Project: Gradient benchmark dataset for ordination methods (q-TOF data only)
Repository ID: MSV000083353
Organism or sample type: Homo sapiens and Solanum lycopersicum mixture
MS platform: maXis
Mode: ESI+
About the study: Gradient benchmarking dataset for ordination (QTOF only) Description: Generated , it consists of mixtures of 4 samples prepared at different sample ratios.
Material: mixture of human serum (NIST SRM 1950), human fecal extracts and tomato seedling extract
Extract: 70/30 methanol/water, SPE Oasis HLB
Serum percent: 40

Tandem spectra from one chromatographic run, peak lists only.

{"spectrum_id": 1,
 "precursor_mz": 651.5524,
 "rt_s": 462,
 "mz": [98.975,126.055,184.071,197.040,204.081,205.111,229.141,231.170,276.088,333.213,337.108,337.170,337.209,337.273,338.276,355.217,356.223,373.196,393.234,514.279,593.269,622.036],
 "intensity": [5,4,6,5,4,3,5,3,3,3,5,3,3,100,24,10,3,3,3,3,4,5]}

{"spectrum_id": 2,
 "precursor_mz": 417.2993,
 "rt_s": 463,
 "mz": [91.053,109.066,109.099,119.085,131.082,137.059,137.089,138.064,163.075,164.079,165.092,166.097,177.079,189.007,191.102,195.135,205.129,215.084,215.146,320.333,321.211,339.210],
 "intensity": [6,4,5,5,5,95,5,9,5,6,100,11,5,4,5,7,7,5,5,4,4,6]}

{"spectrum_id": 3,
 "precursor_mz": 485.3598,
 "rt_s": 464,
 "mz": [164.068,166.096,187.039,195.142,269.071,317.195,317.245,321.276,322.277,323.285,482.305,482.337,483.352,485.359],
 "intensity": [1,3,2,2,2,2,2,39,10,2,1,2,3,100]}

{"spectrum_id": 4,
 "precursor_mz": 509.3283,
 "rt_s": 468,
 "mz": [109.096,149.062,151.075,165.092,166.048,166.092,177.092,184.071,187.116,193.188,205.074,205.124,206.125,219.043,236.939,245.047,247.048,249.113,267.122,283.271,285.077,286.080],
 "intensity": [5,5,6,95,10,10,6,6,9,5,6,33,10,7,5,100,9,5,5,8,48,7]}

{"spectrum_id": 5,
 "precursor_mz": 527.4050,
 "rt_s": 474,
 "mz": [95.083,98.975,109.102,116.985,134.994,135.114,159.119,177.122,184.072,189.122,190.126,191.180,198.126,199.129,321.279,335.226,358.263,358.767,359.226,359.265,377.235,378.240],
 "intensity": [3,13,8,9,12,3,3,3,4,82,3,3,100,4,7,8,42,20,3,6,54,10]}

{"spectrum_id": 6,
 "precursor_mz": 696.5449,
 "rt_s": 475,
 "mz": [189.122,198.127,207.132,358.263,358.765,359.266,359.769,360.261,361.271,362.274,377.236,378.241],
 "intensity": [13,25,2,71,34,10,2,2,100,9,8,2]}

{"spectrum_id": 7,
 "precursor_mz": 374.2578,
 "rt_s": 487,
 "mz": [91.055,95.083,98.973,107.085,109.100,119.087,131.000,134.995,147.114,148.990,149.011,161.130,167.025,263.235,319.163,319.197,337.163,337.206,338.209,339.215,355.217,356.219],
 "intensity": [5,13,3,5,3,7,13,3,5,4,12,3,21,4,3,22,8,100,14,7,7,5]}

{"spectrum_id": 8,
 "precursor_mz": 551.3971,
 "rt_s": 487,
 "mz": [95.084,109.100,123.113,131.001,137.130,149.011,167.022,197.120,206.128,223.048,245.228,263.237,319.193,320.197,337.205,337.277,338.209,355.220,374.257,374.753,393.232,394.238],
 "intensity": [7,7,4,9,5,18,16,13,7,5,4,16,22,4,100,9,18,9,10,6,7,4]}

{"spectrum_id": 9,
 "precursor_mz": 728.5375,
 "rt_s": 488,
 "mz": [95.087,123.115,131.003,149.012,167.020,197.120,243.140,263.236,319.196,335.174,337.206,337.276,338.208,355.214,374.259,374.759,375.253,376.258,377.267,378.272,393.232,394.232],
 "intensity": [2,2,2,3,4,6,2,5,5,2,16,4,3,3,17,12,12,3,100,9,4,1]}

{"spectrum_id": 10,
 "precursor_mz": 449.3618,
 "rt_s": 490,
 "mz": [95.089,107.088,109.101,135.082,151.075,152.078,164.078,165.089,166.100,173.102,175.110,177.091,178.094,184.952,189.092,191.107,203.108,205.076,205.122,206.125,217.125,431.356],
 "intensity": [4,3,4,9,100,5,3,17,4,4,4,27,3,7,10,35,9,3,38,3,6,4]}

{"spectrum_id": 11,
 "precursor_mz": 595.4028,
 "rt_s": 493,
 "mz": [165.090,179.030,195.098,276.064,291.167,317.179,318.182,319.190,323.186,335.189,336.160,336.193,337.206,353.211,358.208,567.264,593.441],
 "intensity": [2,1,1,1,1,100,19,2,1,93,3,21,3,1,2,1,1]}

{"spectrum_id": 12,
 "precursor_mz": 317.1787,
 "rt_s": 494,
 "mz": [98.975,112.989,119.088,128.987,131.083,146.995,163.080,165.004,167.033,187.029,187.065,187.115,189.047,203.062,233.115,245.103,257.108,267.125,279.126,280.131,297.133,317.179],
 "intensity": [6,6,6,9,6,10,6,18,8,6,6,9,6,6,7,7,6,8,6,6,10,100]}

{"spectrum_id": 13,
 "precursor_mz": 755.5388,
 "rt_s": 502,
 "mz": [82.048,119.091,125.020,184.068,197.136,343.265,363.211,374.205,374.304,375.252,375.306,376.253,377.145,377.247,392.217,399.255,401.268,402.265,403.282,404.284,405.297,592.444],
 "intensity": [3,2,2,3,3,2,2,3,29,100,5,34,2,2,3,2,13,5,66,11,6,3]}

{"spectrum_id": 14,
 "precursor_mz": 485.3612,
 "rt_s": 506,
 "mz": [123.077,138.095,142.128,165.091,169.032,178.053,193.914,225.038,225.067,226.059,254.269,260.131,291.037,321.281,322.280,483.329,483.394,485.360],
 "intensity": [3,2,2,4,2,2,2,3,4,2,2,2,2,4,3,2,2,100]}

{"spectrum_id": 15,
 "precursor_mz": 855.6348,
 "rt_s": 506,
 "mz": [165.094,166.089,295.189,335.199,375.244,390.259,391.269,393.263,480.354,484.347,485.358,486.365,487.361,501.345,502.342,511.335,619.006],
 "intensity": [6,6,5,5,7,7,6,6,5,15,100,25,8,5,5,5,5]}

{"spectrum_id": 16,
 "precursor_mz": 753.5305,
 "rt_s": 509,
 "mz": [123.040,125.021,211.099,251.095,267.118,295.079,310.943,315.229,367.210,375.182,375.250,376.255,377.250,393.257,401.267,402.270,403.199,403.277,404.285,467.236,751.424],
 "intensity": [2,4,1,1,1,1,1,3,2,2,100,21,2,1,79,20,2,4,2,1,2]}

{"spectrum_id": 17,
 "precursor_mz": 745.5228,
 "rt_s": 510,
 "mz": [125.020,293.242,333.237,375.251,376.254,377.257,393.261,394.264,395.269],
 "intensity": [4,1,3,100,20,3,90,17,2]}

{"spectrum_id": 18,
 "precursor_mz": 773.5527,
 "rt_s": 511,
 "mz": [137.131,151.079,184.072,333.236,334.241,338.274,361.974,393.188,393.261,394.263,395.263,397.184,401.269,402.267,403.201,403.281,404.284,405.292],
 "intensity": [1,1,2,3,2,1,1,3,100,34,3,2,13,6,2,83,18,3]}

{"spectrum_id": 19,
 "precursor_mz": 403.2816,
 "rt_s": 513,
 "mz": [115.960,117.955,118.967,125.961,131.086,133.972,148.962,151.080,209.134,247.932,270.946,287.942,289.943,309.951,310.941,331.952,351.959,373.953,393.971,398.966,401.269,403.281],
 "intensity": [8,10,12,6,7,21,6,6,7,11,6,10,10,7,6,10,6,8,5,6,6,100]}

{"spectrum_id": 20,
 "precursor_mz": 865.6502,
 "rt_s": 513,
 "mz": [107.080,186.061,227.105,267.108,321.276,361.198,403.285,404.288,482.332,483.345,484.354,485.105,485.176,485.262,485.361,486.362,487.373,513.194],
 "intensity": [2,2,4,2,17,2,39,14,2,14,46,2,2,2,100,31,6,2]}

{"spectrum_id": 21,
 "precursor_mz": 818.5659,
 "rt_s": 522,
 "mz": [186.067,277.213,279.220,301.937,365.304,401.267,402.267,403.277,437.196,437.320,439.282,440.211,440.290,441.178,441.229,441.292,442.302,443.313,444.307,474.222,475.234,490.262],
 "intensity": [2,9,1,1,3,31,6,2,8,2,4,4,100,1,2,28,3,4,1,1,2,1]}

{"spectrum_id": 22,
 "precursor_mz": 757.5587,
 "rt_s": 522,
 "mz": [165.091,184.074,341.243,379.281,380.284,401.266,402.272,403.270],
 "intensity": [1,4,2,21,5,100,26,2]}

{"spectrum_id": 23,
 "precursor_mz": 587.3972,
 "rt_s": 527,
 "mz": [95.048,113.059,134.996,147.117,161.128,188.116,209.120,218.125,219.016,227.129,301.252,333.202,357.209,361.208,373.188,375.221,376.221,398.260,398.761,399.218,417.231,558.015],
 "intensity": [7,20,7,7,7,7,100,70,18,8,9,11,23,11,7,66,15,28,9,29,30,16]}

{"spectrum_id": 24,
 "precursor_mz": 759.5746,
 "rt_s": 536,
 "mz": [125.020,137.130,173.044,184.072,193.080,197.077,307.232,345.281,377.143,377.265,378.197,378.269,379.219,379.274,381.195,401.266,402.268,403.277,405.190,405.298,406.302,407.307],
 "intensity": [2,1,1,8,1,1,1,1,1,100,1,27,1,3,2,10,13,3,1,80,23,4]}

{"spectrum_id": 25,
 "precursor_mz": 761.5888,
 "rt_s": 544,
 "mz": [184.072,377.214,377.266,378.268,379.281,380.286,381.292,405.297,406.300,407.304],
 "intensity": [2,1,21,5,43,8,1,100,28,4]}

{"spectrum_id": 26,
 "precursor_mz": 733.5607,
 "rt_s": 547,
 "mz": [125.019,319.261,337.207,349.271,377.266,378.270,379.281,380.283,405.300,406.299],
 "intensity": [2,3,1,1,100,26,26,5,5,2]}

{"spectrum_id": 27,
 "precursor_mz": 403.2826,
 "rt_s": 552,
 "mz": [93.069,116.971,118.954,121.098,134.967,157.015,176.970,181.057,189.004,231.022,247.935,259.046,265.251,319.188,337.203,343.264,354.187,355.191,376.969,401.219,401.272,403.283],
 "intensity": [6,5,7,9,6,9,5,5,14,6,4,7,7,6,9,5,6,5,5,5,6,100]}

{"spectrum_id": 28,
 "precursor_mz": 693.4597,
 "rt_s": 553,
 "mz": [189.005,191.002,199.011,203.025,209.085,213.039,215.022,225.040,229.036,237.114,239.062,267.082,335.152,336.177,337.168,338.175,339.164,355.193,356.186,411.223,413.222,622.029],
 "intensity": [25,18,11,12,10,9,10,24,16,12,19,9,30,11,100,16,29,48,12,15,14,29]}

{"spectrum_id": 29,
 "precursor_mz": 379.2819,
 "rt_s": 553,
 "mz": [91.045,95.085,109.085,119.087,121.064,133.104,149.013,167.019,171.011,191.010,214.873,215.017,237.078,321.213,337.205,339.223,340.219,357.228,358.241,359.242,360.229,379.279],
 "intensity": [5,8,7,5,10,5,8,7,5,7,5,6,7,8,7,26,15,7,9,6,8,100]}

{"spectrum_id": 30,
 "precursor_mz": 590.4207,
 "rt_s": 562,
 "mz": [121.100,135.117,189.123,198.127,210.128,211.132,219.016,219.131,304.271,321.278,335.226,359.225,360.226,363.218,377.236,378.241,400.272,400.776,401.234,401.273,402.240,419.246],
 "intensity": [7,7,10,13,82,8,9,40,7,39,17,72,16,8,100,21,36,21,50,7,17,36]}

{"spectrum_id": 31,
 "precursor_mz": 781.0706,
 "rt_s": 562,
 "mz": [210.127,219.133,321.278,359.225,377.236,400.273,400.775,401.238,401.276,403.281,404.285,419.248],
 "intensity": [4,4,2,1,1,18,9,1,3,100,15,1]}

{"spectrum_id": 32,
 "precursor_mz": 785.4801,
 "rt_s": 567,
 "mz": [184.073,403.282,404.284,405.290,406.296,491.260,492.268,535.284,785.481],
 "intensity": [6,100,28,5,1,4,1,2,15]}

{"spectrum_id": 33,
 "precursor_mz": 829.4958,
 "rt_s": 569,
 "mz": [169.015,184.067,197.045,203.041,213.016,277.250,283.046,283.088,377.217,377.264,405.169,407.157,411.204,413.221,437.223,438.222,447.182,449.187,519.287,520.292,551.302,829.505],
 "intensity": [5,7,6,5,5,23,5,5,6,17,7,5,5,7,21,7,5,8,14,7,5,100]}

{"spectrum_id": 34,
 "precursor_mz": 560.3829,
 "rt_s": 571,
 "mz": [95.047,113.058,155.016,173.010,175.006,177.014,181.049,183.030,184.037,185.028,187.026,197.049,201.043,209.083,211.079,215.020,277.253,278.256,295.260,309.170,367.192,411.185],
 "intensity": [7,21,8,14,12,7,8,16,7,10,15,22,7,18,13,7,100,26,24,7,6,7]}

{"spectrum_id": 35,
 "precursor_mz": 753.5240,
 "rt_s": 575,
 "mz": [209.092,224.095,279.093,295.264,369.180,377.268,378.261,395.267,399.251,400.265,403.284,751.394],
 "intensity": [7,5,5,5,5,100,16,5,48,13,30,5]}

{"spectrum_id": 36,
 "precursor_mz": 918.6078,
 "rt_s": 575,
 "mz": [136.039,227.146,236.094,302.129,319.241,337.251,338.257,357.278,461.320,490.296,491.297,492.301,508.299,509.310,526.317,846.569,847.565,864.575,883.583,901.596,902.589,916.523],
 "intensity": [4,4,3,3,3,25,5,4,3,100,30,8,10,3,5,5,3,4,3,4,3,3]}

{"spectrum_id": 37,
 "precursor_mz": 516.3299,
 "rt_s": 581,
 "mz": [104.050,116.050,132.044,133.049,134.058,135.062,144.059,160.039,161.044,162.054,176.073,178.050,179.051,190.051,196.058,197.061,238.070,239.070,284.265,374.259],
 "intensity": [3,2,7,3,25,3,2,37,5,2,4,100,15,2,19,4,45,4,2,2]}

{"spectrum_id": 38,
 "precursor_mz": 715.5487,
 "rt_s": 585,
 "mz": [166.084,167.067,237.113,255.123,295.141,335.254,336.260,337.262,339.157,399.248,401.267,403.280,404.303,416.234,602.381],
 "intensity": [5,4,4,5,4,100,22,5,4,6,6,37,8,4,4]}

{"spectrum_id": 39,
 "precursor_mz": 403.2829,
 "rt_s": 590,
 "mz": [95.048,113.059,115.964,116.971,120.078,125.020,131.049,133.971,135.968,137.059,137.970,148.958,149.987,151.977,159.117,187.150,224.960,309.976,319.970,373.960,401.298,403.281],
 "intensity": [4,18,3,2,3,6,2,7,4,4,2,6,5,3,3,2,2,3,4,3,3,100]}

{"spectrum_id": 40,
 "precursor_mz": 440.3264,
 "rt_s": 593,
 "mz": [112.992,123.041,131.951,142.961,158.032,159.033,160.051,165.087,172.121,177.086,181.083,183.050,190.998,199.070,200.076,255.105,305.284,306.284,351.207,396.316,437.201,440.327],
 "intensity": [2,2,1,1,25,1,4,2,1,1,1,1,2,3,2,2,13,2,1,2,2,100]}

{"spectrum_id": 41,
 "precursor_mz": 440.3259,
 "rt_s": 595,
 "mz": [118.980,137.058,158.033,159.035,160.049,175.013,176.041,176.985,177.087,178.997,191.004,193.017,199.073,205.017,213.088,303.268,305.281,306.287,351.183,353.254,425.300,440.326],
 "intensity": [1,1,23,3,3,1,1,2,1,1,1,1,4,1,1,1,13,3,1,1,1,100]}

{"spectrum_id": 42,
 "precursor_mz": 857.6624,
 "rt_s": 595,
 "mz": [305.288,440.325,441.333,442.334,443.340,574.357,598.426,599.423,857.661],
 "intensity": [1,87,100,16,2,1,4,1,32]}

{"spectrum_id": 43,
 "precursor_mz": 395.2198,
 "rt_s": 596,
 "mz": [116.972,131.000,140.985,143.002,145.015,148.963,157.016,158.996,161.012,167.037,170.995,173.007,174.989,177.003,179.001,185.013,189.005,191.001,199.027,203.021,209.084,349.187],
 "intensity": [34,22,15,17,25,14,16,16,15,17,20,25,100,30,13,16,92,28,18,26,13,14]}

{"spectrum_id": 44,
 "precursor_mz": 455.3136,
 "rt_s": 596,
 "mz": [121.102,123.077,144.101,149.132,165.090,167.035,173.020,174.023,191.036,203.992,209.072,209.862,212.889,235.128,325.162,419.191,455.309],
 "intensity": [3,5,7,3,6,3,100,10,6,3,7,3,3,3,3,3,16]}

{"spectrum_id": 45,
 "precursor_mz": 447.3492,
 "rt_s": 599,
 "mz": [137.093,149.096,150.067,151.074,152.080,161.092,163.114,165.092,166.095,177.092,187.110,189.088,191.106,192.111,202.097,203.106,203.148,205.124,206.124,219.142,245.162,400.330],
 "intensity": [5,10,5,100,16,6,5,36,10,14,7,7,50,6,4,5,4,6,4,4,4,12]}

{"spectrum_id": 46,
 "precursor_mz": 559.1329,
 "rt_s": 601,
 "mz": [119.083,123.085,225.044,226.040,227.035,286.012,299.064,301.056,302.059,337.240,356.064,357.066,557.414,559.134],
 "intensity": [3,3,6,4,3,4,6,7,3,4,6,4,3,100]}

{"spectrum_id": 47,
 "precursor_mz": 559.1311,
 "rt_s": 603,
 "mz": [185.127,223.065,224.066,225.040,226.048,227.040,229.020,253.114,269.994,285.011,286.007,287.008,288.002,299.058,300.058,301.059,302.063,341.015,356.075,357.067,358.070,559.130],
 "intensity": [2,5,3,3,3,4,1,1,1,2,2,4,2,3,2,4,2,1,2,4,2,100]}

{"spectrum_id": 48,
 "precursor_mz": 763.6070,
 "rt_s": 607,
 "mz": [140.066,178.119,184.072,201.163,221.171,236.160,250.178,251.179,266.166,307.228,309.256,335.255,355.263,357.273,373.275,379.281,380.282,381.291,407.314,408.316,409.259,409.319],
 "intensity": [2,2,8,2,4,4,9,2,4,2,2,2,4,5,2,100,21,3,36,16,2,2]}

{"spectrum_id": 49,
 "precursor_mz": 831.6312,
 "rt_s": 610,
 "mz": [133.099,237.104,241.190,313.276,387.284,388.291,403.276,405.296,406.330,407.312,408.317,443.265,444.285,447.197,447.309,448.259,448.311,449.313,571.471,827.473,828.496,829.481],
 "intensity": [2,1,3,2,5,2,2,2,1,22,6,2,1,3,100,4,32,2,3,2,6,5]}

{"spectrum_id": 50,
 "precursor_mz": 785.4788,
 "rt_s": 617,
 "mz": [184.074,185.079,214.044,237.107,401.304,402.309,403.273,403.296,404.299,405.179,405.240,405.297,406.299,407.317,447.305,469.274,491.259,492.266,535.288,783.467,783.526,785.477],
 "intensity": [65,3,2,2,19,6,4,5,3,2,3,100,20,2,4,2,16,4,4,2,3,52]}

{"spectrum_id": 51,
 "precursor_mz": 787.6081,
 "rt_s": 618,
 "mz": [184.074,185.075,197.076,249.114,263.200,275.199,317.210,403.283,405.296,406.302,407.304,408.311,449.299,491.257,492.259,785.143,785.478],
 "intensity": [34,1,1,1,1,1,2,6,100,25,4,1,1,5,1,3,13]}

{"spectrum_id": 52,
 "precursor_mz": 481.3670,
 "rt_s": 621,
 "mz": [132.047,133.078,139.036,167.971,211.113,211.875,224.879,228.230,247.164,266.913,277.097,283.262,320.972,361.232,481.366],
 "intensity": [4,4,4,8,4,4,4,5,4,4,4,6,5,5,100]}

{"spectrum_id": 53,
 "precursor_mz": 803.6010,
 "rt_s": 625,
 "mz": [285.240,313.275,361.273,405.298,406.250,406.303,407.299,419.274,421.154,421.293,422.297,423.216,423.299,439.146],
 "intensity": [3,1,7,78,1,18,3,3,1,100,31,1,6,2]}

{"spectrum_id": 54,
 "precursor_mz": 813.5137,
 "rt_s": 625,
 "mz": [86.094,97.025,121.098,127.039,184.073,223.094,253.142,265.089,317.207,333.240,337.273,341.156,397.188,405.297,431.329,519.290,520.298,535.287,536.294,696.481,811.491,813.511],
 "intensity": [2,2,2,2,18,2,2,2,2,2,2,2,2,4,2,16,7,10,4,2,2,100]}

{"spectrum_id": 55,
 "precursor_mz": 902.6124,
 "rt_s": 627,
 "mz": [123.043,165.064,201.159,229.196,236.092,337.250,339.271,340.275,342.165,344.196,357.278,358.211,492.310,493.307,494.311,508.312,543.191,544.206,848.582,865.595,884.582,885.592],
 "intensity": [6,3,3,4,6,3,21,7,4,3,8,3,100,37,6,5,7,4,6,3,4,4]}

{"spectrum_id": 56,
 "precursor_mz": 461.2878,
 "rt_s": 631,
 "mz": [109.098,121.099,137.094,138.098,149.096,159.116,161.132,165.090,166.093,167.097,176.081,177.086,177.126,189.125,191.102,195.102,203.135,205.122,219.138,401.266,414.349,461.286],
 "intensity": [4,3,4,3,7,3,2,100,11,3,3,3,2,2,6,2,4,10,3,3,3,6]}

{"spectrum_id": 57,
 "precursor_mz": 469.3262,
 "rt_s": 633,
 "mz": [95.082,149.096,159.089,187.002,187.035,188.038,188.069,189.048,205.045,367.796,467.207],
 "intensity": [6,5,17,7,100,22,22,8,5,5,5]}

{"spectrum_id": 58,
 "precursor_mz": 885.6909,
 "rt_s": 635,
 "mz": [305.284,453.337,454.340,455.344,456.344,602.403,885.689],
 "intensity": [3,1,100,24,3,1,11]}

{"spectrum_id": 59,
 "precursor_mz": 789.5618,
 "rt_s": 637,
 "mz": [107.089,119.086,184.073,185.074,222.978,341.173,357.281,366.147,367.149,395.260,397.272,407.316,415.275,771.554,786.511,786.606,787.552,789.558],
 "intensity": [3,3,100,6,2,2,2,2,4,5,7,17,4,4,2,3,47,87]}

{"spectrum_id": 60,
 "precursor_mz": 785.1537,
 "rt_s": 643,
 "mz": [119.088,124.999,125.097,133.100,145.102,184.072,185.077,191.069,217.115,219.172,275.200,290.132,335.256,361.027,520.295,524.503,525.503,526.508,577.521,609.450,785.151],
 "intensity": [2,4,3,3,3,100,8,3,3,10,6,3,9,4,3,27,12,3,3,6,31]}

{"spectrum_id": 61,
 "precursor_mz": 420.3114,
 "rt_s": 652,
 "mz": [95.084,108.044,110.059,110.105,123.122,136.038,137.039,138.050,154.050,155.052,164.037,206.084,220.094,234.110,235.093,248.129,267.270,276.152,376.320,402.302,403.312,420.310],
 "intensity": [5,19,11,3,2,100,5,4,15,2,5,3,3,3,2,3,3,2,3,12,2,55]}

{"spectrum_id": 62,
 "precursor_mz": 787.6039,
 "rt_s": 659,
 "mz": [160.102,184.033,184.073,185.075,195.103,262.248,267.168,270.028,313.274,335.254,357.282,358.277,379.191,405.295,406.062,406.299,407.302,524.495,525.509,672.486,673.508,785.511],
 "intensity": [2,3,100,6,3,4,3,2,8,2,2,2,2,88,2,19,4,8,8,3,3,2]}

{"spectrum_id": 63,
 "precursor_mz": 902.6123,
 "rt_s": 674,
 "mz": [135.118,211.143,215.182,236.092,321.260,339.266,340.275,357.280,358.286,382.199,474.305,492.312,493.315,494.317,510.327,848.578,849.580,866.592,867.593,884.604,885.610,902.608],
 "intensity": [2,2,2,4,4,14,4,8,4,2,2,100,38,6,5,3,2,2,2,3,2,3]}
